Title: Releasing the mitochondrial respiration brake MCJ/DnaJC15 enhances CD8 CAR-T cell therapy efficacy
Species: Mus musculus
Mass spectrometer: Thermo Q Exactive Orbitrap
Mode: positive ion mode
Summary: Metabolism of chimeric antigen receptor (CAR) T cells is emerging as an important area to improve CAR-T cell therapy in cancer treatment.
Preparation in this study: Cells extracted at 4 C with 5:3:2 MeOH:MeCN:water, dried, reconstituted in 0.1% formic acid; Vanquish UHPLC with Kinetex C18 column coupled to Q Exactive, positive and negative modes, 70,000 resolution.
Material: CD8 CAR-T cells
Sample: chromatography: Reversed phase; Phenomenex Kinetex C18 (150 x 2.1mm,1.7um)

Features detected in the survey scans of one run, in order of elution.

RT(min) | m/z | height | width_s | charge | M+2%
4.14 | 277.965 | 6.3e4 | 14 | - | -
4.15 | 99.512 | 1.1e6 | 1 | - | -
4.15 | 156.991 | 3.3e5 | 2 | - | -
4.15 | 336.935 | 1.1e5 | 10 | - | -
4.15 | 93.004 | 6.0e4 | 8 | - | -
4.15 | 249.970 | 5.5e4 | 15 | - | -
4.15 | 94.547 | 9.5e4 | 6 | - | -
4.15 | 159.958 | 5.8e4 | 18 | - | -
4.16 | 99.512 | 1.1e6 | 1 | - | -
4.16 | 197.993 | 2.4e5 | 17 | - | -
4.16 | 371.446 | 1.2e5 | 7 | - | -
4.16 | 199.029 | 6.1e5 | 2 | - | -
4.16 | 217.998 | 2.5e5 | 12 | - | -
4.16 | 184.961 | 2.2e5 | 25 | - | -
4.16 | 174.977 | 9.4e4 | 18 | - | -
4.17 | 227.983 | 4.9e5 | 16 | - | -
4.17 | 258.886 | 1.6e5 | 16 | - | -
4.17 | 117.935 | 1.4e5 | 18 | - | -
4.17 | 172.996 | 1.3e5 | 14 | - | -
4.17 | 145.930 | 8.1e4 | 13 | - | -
4.17 | 827.755 | 6.6e4 | 2 | - | -
4.17 | 137.988 | 5.3e5 | 16 | - | -
4.17 | 301.474 | 3.9e5 | 22 | - | -
4.17 | 169.977 | 3.3e5 | 17 | - | -
4.17 | 208.944 | 8.4e4 | 19 | - | -
4.17 | 342.972 | 5.7e4 | 19 | - | -
4.17 | 74.060 | 5.1e4 | 3 | - | -
4.17 | 712.364 | 5.0e4 | 2 | - | -
4.18 | 217.003 | 1.3e5 | 18 | - | -
4.18 | 181.996 | 5.1e4 | 8 | - | -
4.18 | 96.961 | 1.6e5 | 25 | - | -
4.18 | 254.949 | 1.1e5 | 19 | - | -
4.19 | 147.971 | 1.9e5 | 11 | - | -
4.19 | 294.863 | 6.6e4 | 30 | - | -
4.19 | 343.450 | 5.3e4 | 18 | - | -
4.19 | 173.030 | 9.3e5 | 6 | - | -
4.19 | 204.967 | 2.9e5 | 20 | - | -
4.19 | 201.008 | 1.1e5 | 14 | - | -
4.19 | 190.003 | 7.9e4 | 16 | - | -
4.19 | 214.004 | 6.5e4 | 9 | - | -
4.19 | 90.507 | 7.6e5 | 6 | - | -
4.19 | 99.014 | 5.6e5 | 6 | - | -
4.19 | 303.884 | 2.2e5 | 17 | - | -
4.19 | 190.993 | 1.0e5 | 27 | - | -
4.19 | 200.988 | 9.9e4 | 14 | - | -
4.19 | 299.913 | 9.8e4 | 20 | - | -
4.19 | 213.435 | 4.9e4 | 9 | - | -
4.20 | 130.008 | 1.0e6 | 5 | - | -
4.20 | 156.966 | 8.6e5 | 4 | - | -
4.20 | 149.956 | 2.1e5 | 14 | - | -
4.20 | 275.889 | 1.1e5 | 17 | - | -
4.20 | 175.977 | 8.5e4 | 17 | - | -
4.20 | 280.961 | 6.7e4 | 16 | - | -
4.20 | 189.008 | 6.0e4 | 17 | - | -
4.20 | 335.933 | 5.2e4 | 10 | - | -
4.20 | 304.892 | 2.2e5 | 28 | - | -
4.20 | 169.998 | 1.8e5 | 21 | - | -
4.21 | 173.030 | 9.7e5 | 1 | - | -
4.21 | 148.977 | 7.4e5 | 6 | - | -
4.21 | 128.951 | 3.1e5 | 21 | - | -
4.21 | 181.988 | 7.2e4 | 9 | - | -
4.21 | 238.928 | 5.2e4 | 19 | - | -
4.21 | 345.461 | 1.5e5 | 16 | - | -
4.22 | 236.939 | 3.4e5 | 26 | - | -
4.22 | 345.941 | 5.3e4 | 5 | - | -
4.22 | 246.935 | 8.6e4 | 10 | - | -
4.23 | 159.962 | 3.0e5 | 22 | - | -
4.23 | 606.920 | 2.1e5 | 21 | - | -
4.23 | 114.972 | 4.7e5 | 15 | - | -
4.23 | 156.991 | 2.8e5 | 6 | - | -
4.23 | 158.957 | 9.5e4 | 15 | - | -
4.23 | 119.029 | 6.5e4 | 5 | - | -
4.24 | 173.030 | 1.0e6 | 2 | - | -
4.24 | 99.014 | 5.4e5 | 2 | - | -
4.24 | 352.937 | 6.3e4 | 4 | - | -
4.24 | 181.996 | 5.1e4 | 5 | - | -
4.24 | 128.971 | 9.7e4 | 20 | - | -
4.24 | 371.949 | 6.2e4 | 5 | - | -
4.24 | 160.960 | 5.6e4 | 16 | - | -
4.25 | 280.264 | 5.4e4 | 22 | - | -
4.26 | 176.972 | 1.3e6 | 2 | 1 | -
4.26 | 112.520 | 1.1e5 | 8 | - | -
4.27 | 161.050 | 1.4e5 | 46 | - | -
4.28 | 94.045 | 1.0e6 | 10 | - | -
4.28 | 99.512 | 1.2e6 | 2 | - | -
4.28 | 276.897 | 1.9e5 | 35 | - | -
4.28 | 68.993 | 3.7e5 | 3 | - | -
4.28 | 289.966 | 8.0e4 | 10 | - | -
4.29 | 274.930 | 5.3e4 | 17 | - | -
4.29 | 99.014 | 6.5e5 | 4 | - | -
4.29 | 148.977 | 6.4e5 | 8 | - | -
4.30 | 132.004 | 8.6e5 | 28 | - | -
4.30 | 201.991 | 5.8e4 | 10 | - | -
4.30 | 173.030 | 1.1e6 | 4 | - | -
4.30 | 68.993 | 3.4e5 | 1 | - | -
4.30 | 301.976 | 6.4e4 | 6 | - | -
4.31 | 109.023 | 7.3e5 | 3 | - | -
4.31 | 118.528 | 5.7e5 | 6 | - | -
4.31 | 348.947 | 5.9e4 | 5 | - | -
4.32 | 173.030 | 1.1e6 | 1 | - | -
4.32 | 84.960 | 5.5e4 | 19 | - | -
4.32 | 339.270 | 5.0e4 | 5 | - | -
4.33 | 89.011 | 5.1e4 | 14 | - | -
4.33 | 156.991 | 1.9e5 | 2 | - | -
4.33 | 114.017 | 5.6e4 | 9 | - | -
4.33 | 130.008 | 1.1e6 | 5 | - | -
4.35 | 248.931 | 9.2e4 | 25 | - | -
4.35 | 329.930 | 8.1e4 | 2 | - | -
4.35 | 132.004 | 1.0e6 | 4 | - | -
4.35 | 99.014 | 7.6e5 | 3 | - | -
4.35 | 119.029 | 5.5e4 | 2 | - | -
4.36 | 130.008 | 1.3e6 | 2 | - | -
4.36 | 156.991 | 2.0e5 | 13 | - | -
4.36 | 173.030 | 1.2e6 | 3 | - | -
4.36 | 176.013 | 6.1e5 | 4 | - | -
4.36 | 68.993 | 5.3e5 | 7 | - | -
4.37 | 99.512 | 1.2e6 | 3 | - | -
4.37 | 357.952 | 6.1e4 | 2 | - | -
4.39 | 92.504 | 4.9e4 | 9 | - | -
4.39 | 99.014 | 7.7e5 | 8 | - | -
4.39 | 77.999 | 4.2e5 | 4 | - | -
4.40 | 132.004 | 1.1e6 | 2 | - | -
4.40 | 90.507 | 5.2e5 | 1 | - | -
4.40 | 115.964 | 2.4e5 | 9 | - | -
4.41 | 335.933 | 6.5e4 | 12 | - | -
4.41 | 371.950 | 4.9e4 | 8 | - | -
4.42 | 91.028 | 2.0e5 | 17 | - | -
4.42 | 173.030 | 1.2e6 | 3 | - | -
4.42 | 132.004 | 1.2e6 | 2 | - | -
4.42 | 90.507 | 5.8e5 | 1 | - | -
4.42 | 119.029 | 6.9e4 | 4 | - | -
4.42 | 90.028 | 5.2e4 | 5 | - | -
4.43 | 150.014 | 1.0e6 | 16 | - | -
4.43 | 112.520 | 7.7e4 | 10 | - | -
4.44 | 176.013 | 6.6e5 | 4 | - | -
4.44 | 118.528 | 5.2e5 | 2 | - | -
4.44 | 130.008 | 1.3e6 | 4 | - | -
4.45 | 132.004 | 1.2e6 | 1 | - | -
4.45 | 118.528 | 5.4e5 | 2 | - | -
4.45 | 148.019 | 4.6e5 | 25 | - | -
4.46 | 99.513 | 1.0e6 | 2 | - | -
4.46 | 77.999 | 4.4e5 | 3 | - | -
4.46 | 82.537 | 9.6e5 | 31 | - | -
4.46 | 68.993 | 4.4e5 | 5 | - | -
4.47 | 99.513 | 1.0e6 | 1 | - | -
4.47 | 119.030 | 5.7e4 | 3 | - | -
4.49 | 99.512 | 1.2e6 | 3 | - | -
4.50 | 158.008 | 5.4e4 | 2 | - | -
4.50 | 118.528 | 5.3e5 | 3 | - | -
4.50 | 90.507 | 4.9e5 | 2 | - | -
4.52 | 173.030 | 1.3e6 | 5 | - | -
4.52 | 68.994 | 4.0e5 | 1 | - | -
4.52 | 122.019 | 3.6e5 | 13 | - | -
4.53 | 99.512 | 1.2e6 | 2 | - | -
4.53 | 118.528 | 5.1e5 | 2 | - | -
4.53 | 99.014 | 7.9e5 | 1 | - | -
4.54 | 157.999 | 5.0e4 | 9 | - | -
4.55 | 99.014 | 6.7e5 | 1 | - | -
4.55 | 90.507 | 6.1e5 | 4 | - | -
4.55 | 68.993 | 4.2e5 | 3 | - | -
4.56 | 115.964 | 1.8e5 | 4 | - | -
4.57 | 77.999 | 5.0e5 | 6 | - | -
4.59 | 99.014 | 6.8e5 | 2 | - | -
4.60 | 173.030 | 1.3e6 | 4 | - | -
4.60 | 99.014 | 7.0e5 | 3 | - | -
4.61 | 90.507 | 6.3e5 | 2 | - | -
4.61 | 83.039 | 5.6e4 | 10 | - | -
4.61 | 119.029 | 5.0e4 | 6 | - | -
4.62 | 99.512 | 1.3e6 | 1 | - | -
4.62 | 157.998 | 5.4e4 | 4 | - | -
4.63 | 115.964 | 1.7e5 | 8 | - | -
4.64 | 346.933 | 5.5e4 | 5 | - | -
4.64 | 99.513 | 1.0e6 | 2 | - | -
4.64 | 99.014 | 6.9e5 | 4 | - | -
4.65 | 68.993 | 3.6e5 | 5 | - | -
4.67 | 99.512 | 1.2e6 | 2 | - | -
4.67 | 157.998 | 5.4e4 | 4 | - | -
4.68 | 148.019 | 5.7e5 | 4 | - | -
4.69 | 99.512 | 1.2e6 | 1 | - | -
4.70 | 334.470 | 4.9e4 | 2 | - | -
4.71 | 99.014 | 6.7e5 | 3 | - | -
4.71 | 91.028 | 2.0e5 | 29 | - | -
4.71 | 176.013 | 8.6e5 | 12 | - | -
4.72 | 99.512 | 1.3e6 | 7 | - | -
4.72 | 90.507 | 5.5e5 | 8 | - | -
4.72 | 68.993 | 3.6e5 | 5 | - | -
4.72 | 119.030 | 5.3e4 | 5 | - | -
4.74 | 148.019 | 5.5e5 | 3 | - | -
4.74 | 157.999 | 6.2e4 | 2 | - | -
4.75 | 115.964 | 1.6e5 | 12 | - | -
4.75 | 89.505 | 8.4e4 | 5 | - | -
4.76 | 68.993 | 3.4e5 | 5 | - | -
4.78 | 99.014 | 6.3e5 | 7 | - | -
4.79 | 148.019 | 5.3e5 | 5 | - | -
4.79 | 157.998 | 5.4e4 | 6 | - | -
4.80 | 99.513 | 1.1e6 | 1 | - | -
4.80 | 112.520 | 5.1e4 | 6 | - | -
4.82 | 111.020 | 1.0e6 | 3 | - | -
4.82 | 148.019 | 5.5e5 | 2 | - | -
4.82 | 119.029 | 5.1e4 | 3 | - | -
4.83 | 82.537 | 8.9e5 | 4 | - | -
4.83 | 99.513 | 1.1e6 | 1 | - | -
4.84 | 111.020 | 9.4e5 | 2 | - | -
4.85 | 90.507 | 4.9e5 | 1 | - | -
4.87 | 82.022 | 1.5e5 | 15 | - | -
4.89 | 176.013 | 8.5e5 | 4 | - | -
4.91 | 111.020 | 9.1e5 | 5 | - | -
4.92 | 148.019 | 5.8e5 | 8 | - | -
4.93 | 176.013 | 8.4e5 | 5 | - | -
4.93 | 112.520 | 5.0e4 | 3 | - | -
4.94 | 70.013 | 8.7e5 | 27 | - | -
4.95 | 158.006 | 1.1e5 | 5 | - | -
4.95 | 158.008 | 5.7e4 | 3 | - | -
